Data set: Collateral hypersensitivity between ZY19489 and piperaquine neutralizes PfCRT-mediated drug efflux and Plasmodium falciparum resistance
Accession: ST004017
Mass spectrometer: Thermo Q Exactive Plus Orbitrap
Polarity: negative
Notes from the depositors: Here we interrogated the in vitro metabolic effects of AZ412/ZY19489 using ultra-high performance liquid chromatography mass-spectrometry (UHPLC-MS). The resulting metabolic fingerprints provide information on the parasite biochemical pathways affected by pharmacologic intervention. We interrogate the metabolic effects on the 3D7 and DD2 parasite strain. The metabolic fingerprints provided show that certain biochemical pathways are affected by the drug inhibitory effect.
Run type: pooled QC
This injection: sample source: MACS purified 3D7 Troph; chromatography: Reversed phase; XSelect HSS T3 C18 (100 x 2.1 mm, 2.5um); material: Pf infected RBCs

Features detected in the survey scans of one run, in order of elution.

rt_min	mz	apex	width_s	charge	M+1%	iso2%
20.71	554.419	5.3e4	21	-	-	-
20.72	348.256	3.7e5	8	1	22	-
20.72	252.161	2.5e5	6	-	-	-
20.72	384.289	6.8e4	6	-	-	-
20.73	449.304	4.7e5	6	1	28	-
20.73	391.275	4.3e5	6	1	20	31
20.73	328.251	3.8e5	6	1	20	-
20.73	383.293	3.4e5	25	-	-	-
20.73	485.281	1.4e5	5	-	-	-
20.73	394.275	7.8e4	9	-	-	-
20.73	433.358	6.4e4	6	-	-	-
20.73	442.331	5.7e4	15	-	-	-
20.73	538.424	5.7e4	7	-	-	-
20.73	364.270	5.7e4	4	-	-	-
20.73	499.341	5.4e4	19	-	-	-
20.73	426.324	5.1e4	4	-	-	-
20.74	279.165	3.9e5	5	1	15	-
20.74	464.303	3.3e5	6	1	27	-
20.74	440.259	1.5e5	5	-	-	-
20.74	450.288	1.2e5	13	-	-	-
20.74	460.370	9.4e4	5	-	-	-
20.74	309.256	7.6e4	5	-	-	-
20.74	361.272	6.8e4	10	-	-	-
20.74	496.341	5.9e4	39	-	-	-
20.74	418.293	5.8e4	5	-	-	-
20.75	362.248	1.4e5	5	-	-	-
20.75	388.228	9.8e4	5	-	-	-
20.75	390.249	8.0e4	4	-	-	-
20.75	272.224	7.7e4	5	-	-	-
20.75	470.370	6.3e4	12	-	-	-
20.75	283.219	6.2e4	5	-	-	-
20.75	392.288	5.7e4	4	-	-	-
20.75	463.303	5.4e4	2	-	-	-
20.76	415.356	3.7e5	6	1	28	-
20.76	264.198	3.4e5	12	1	21	-
20.76	390.291	2.1e5	5	-	-	-
20.76	480.455	1.7e5	13	-	-	-
20.76	354.314	1.6e5	5	-	-	-
20.76	445.309	1.3e5	11	-	-	-
20.76	528.476	9.1e4	12	-	-	-
20.76	400.320	7.5e4	6	-	-	-
20.76	306.245	7.2e4	9	-	-	-
20.76	555.532	7.1e4	10	-	-	-
20.76	508.414	6.4e4	11	-	-	-
20.76	470.398	6.2e4	8	-	-	-
20.76	473.325	6.0e4	8	-	-	-
20.76	427.392	5.2e4	12	-	-	-
20.77	430.283	2.4e5	6	1	26	-
20.77	390.267	1.8e5	8	-	-	-
20.77	467.387	1.6e5	8	-	-	-
20.77	307.240	8.1e4	7	-	-	-
20.77	449.188	5.4e4	4	-	-	-
20.78	361.264	5.0e5	5	1	20	46
20.78	373.272	4.0e5	12	1	19	-
20.78	547.359	2.5e5	8	1	26	-
20.78	546.363	1.2e5	8	-	-	-
20.78	341.282	1.0e5	22	-	-	-
20.78	377.267	8.3e4	5	-	-	-
20.78	386.306	5.6e4	4	-	-	-
20.79	325.287	2.4e5	5	1	21	-
20.79	414.288	1.6e5	21	-	-	-
20.79	372.256	6.7e4	5	-	-	-
20.79	451.392	6.4e4	5	-	-	-
20.79	317.213	5.8e4	5	-	-	-
20.80	419.293	4.1e5	12	1	23	-
20.80	461.317	1.3e5	33	-	-	-
20.80	509.434	9.4e4	12	-	-	-
20.80	313.251	7.9e4	16	-	-	-
20.80	401.282	6.4e4	55	-	-	-
20.80	568.508	6.4e4	12	-	-	-
20.80	533.361	6.0e4	71	-	-	-
20.80	287.235	5.4e4	3	-	-	-
20.81	357.241	3.6e5	5	1	19	-
20.81	475.394	9.4e4	10	-	-	-
20.81	387.250	9.0e4	6	-	-	-
20.81	360.277	6.8e4	5	-	-	-
20.81	434.293	5.6e4	6	-	-	-
20.82	379.262	2.1e5	6	1	23	-
20.82	439.283	1.6e5	6	-	-	-
20.82	410.366	7.3e4	10	-	-	-
20.82	376.251	6.9e4	40	-	-	-
20.82	285.256	5.3e4	8	-	-	-
20.82	305.196	5.2e4	2	-	-	-
20.83	441.371	1.6e5	8	1	31	-
20.83	481.458	5.2e4	10	-	-	-
20.84	476.321	5.2e5	5	-	-	-
20.84	258.208	3.9e5	5	1	17	-
20.84	337.288	3.6e5	6	1	20	-
20.84	353.202	2.2e5	5	-	-	-
20.84	432.315	2.1e5	5	-	-	-
20.84	309.220	1.7e5	6	-	-	-
20.84	432.386	1.5e5	16	1	33	-
20.84	398.312	1.3e5	13	-	-	-
20.84	409.267	1.1e5	6	-	-	-
20.84	467.281	1.1e5	6	-	-	-
20.84	364.234	1.0e5	5	-	-	-
20.84	251.250	8.2e4	4	-	-	-
20.84	505.310	5.8e4	4	-	-	-
20.85	407.270	3.8e5	6	-	-	-
20.85	451.356	2.1e5	17	1	28	-
20.85	466.367	1.7e5	6	1	34	-
20.85	486.393	1.5e5	11	1	25	-
20.85	293.188	1.4e5	5	-	-	-
20.85	447.309	1.2e5	11	-	-	-
20.85	384.297	8.1e4	25	-	-	-
20.85	410.293	6.6e4	24	-	-	-
20.86	421.382	2.7e5	15	1	26	-
20.86	430.330	2.2e5	10	1	23	-
20.86	459.301	1.3e5	26	-	-	-
20.86	470.361	1.2e5	13	-	-	-
20.86	479.351	8.5e4	65	-	-	-
20.86	525.429	5.8e4	12	-	-	-
20.86	439.319	4.8e5	16	1	28	-
20.86	373.264	1.7e5	11	-	-	-
20.86	379.298	1.4e5	20	-	-	-
20.86	431.306	1.2e5	8	-	-	-
20.86	428.351	8.4e4	19	-	-	-
20.87	483.346	5.1e5	17	1	25	-
20.87	413.377	4.0e5	10	1	28	-
20.87	485.280	2.4e5	5	1	37	32
20.87	415.275	5.6e4	8	-	-	-
20.88	455.351	3.4e5	15	1	27	-
20.88	403.298	2.0e5	19	1	29	-
20.88	411.361	1.3e5	18	1	27	-
20.88	469.403	1.2e5	19	1	31	-
20.88	290.225	7.3e4	4	-	-	-
20.88	465.307	6.7e4	9	-	-	-
20.88	582.524	5.9e4	36	-	-	-
20.88	356.238	5.7e4	4	-	-	-
20.88	460.292	5.7e4	4	-	-	-
20.89	354.266	4.5e5	11	1	22	-
20.89	454.356	1.8e5	22	1	22	51
20.89	440.259	1.2e5	6	-	-	-
20.89	416.314	6.8e4	13	-	-	-
20.89	419.272	6.7e4	6	-	-	-
20.89	446.315	5.8e4	8	-	-	-
20.89	418.276	5.2e4	2	-	-	-
20.90	389.253	3.5e5	5	1	16	29
20.90	376.324	2.0e5	11	1	30	-
20.90	475.263	1.9e5	5	1	27	-
20.90	414.316	1.6e5	6	-	-	-
20.90	319.229	1.1e5	8	-	-	-
20.90	761.585	1.0e5	74	-	-	-
20.90	449.353	8.7e4	8	-	-	-
20.90	366.228	8.2e4	4	-	-	-
20.90	314.271	6.5e4	9	-	-	-
20.90	380.213	6.2e4	4	-	-	-
20.90	363.244	5.8e4	8	-	-	-
20.90	428.259	5.4e4	4	-	-	-
20.90	560.452	5.3e4	5	-	-	-
20.91	517.441	4.9e5	9	1	29	-
20.91	346.242	3.5e5	5	1	17	-
20.91	473.397	1.8e5	13	1	27	-
20.91	554.529	1.6e5	6	1	35	-
20.91	516.445	1.3e5	9	-	-	-
20.91	397.228	1.3e5	5	-	-	-
20.91	457.286	1.1e5	10	-	-	-
20.91	561.448	1.1e5	8	-	-	-
20.91	537.427	7.7e4	9	-	-	-
20.91	498.393	6.3e4	26	-	-	-
20.91	448.308	6.2e4	6	-	-	-
20.91	464.351	5.2e4	22	-	-	-
20.91	398.283	5.2e4	4	-	-	-
20.91	519.346	5.1e4	41	-	-	-
20.92	481.330	2.9e5	7	1	28	-
20.92	255.197	5.4e4	6	-	-	-
20.93	469.330	2.0e5	30	1	28	-
20.93	443.306	1.9e5	12	-	-	-
20.93	324.256	1.7e5	8	-	-	-
20.93	334.288	1.7e5	6	-	-	-
20.93	313.240	1.5e5	6	-	-	-
20.93	360.220	9.5e4	9	-	-	-
20.93	421.229	8.8e4	4	-	-	-
20.93	551.411	8.6e4	9	-	-	-
20.93	276.198	8.6e4	5	-	-	-
20.93	402.267	6.6e4	14	-	-	-
20.93	474.264	6.5e4	10	-	-	-
20.93	335.212	5.5e4	11	-	-	-
20.94	407.330	3.9e5	6	1	27	-
20.94	404.270	3.5e5	5	-	-	-
20.94	414.299	2.8e5	5	1	17	-
20.94	445.309	1.9e5	6	-	-	-
20.94	382.298	1.4e5	6	-	-	-
20.94	510.429	1.1e5	7	-	-	-
20.94	456.346	1.0e5	17	-	-	-
20.94	406.267	1.0e5	5	-	-	-
20.94	312.256	7.3e4	5	-	-	-
20.94	373.309	6.0e4	5	-	-	-
20.94	465.408	5.7e4	8	-	-	-
20.95	596.576	5.3e5	7	1	38	9
20.95	367.298	4.2e5	6	1	25	-
20.95	658.593	1.0e5	8	1	47	-
20.95	270.228	5.3e4	3	-	-	-
20.96	326.271	1.5e5	9	-	-	-
20.96	390.339	1.1e5	6	-	-	-
20.96	610.592	7.3e4	15	-	-	-
20.96	441.291	7.1e4	23	-	-	-
20.96	861.553	6.5e4	59	-	-	-
20.96	364.287	5.4e4	13	-	-	-
20.97	283.231	9.8e4	4	-	-	-
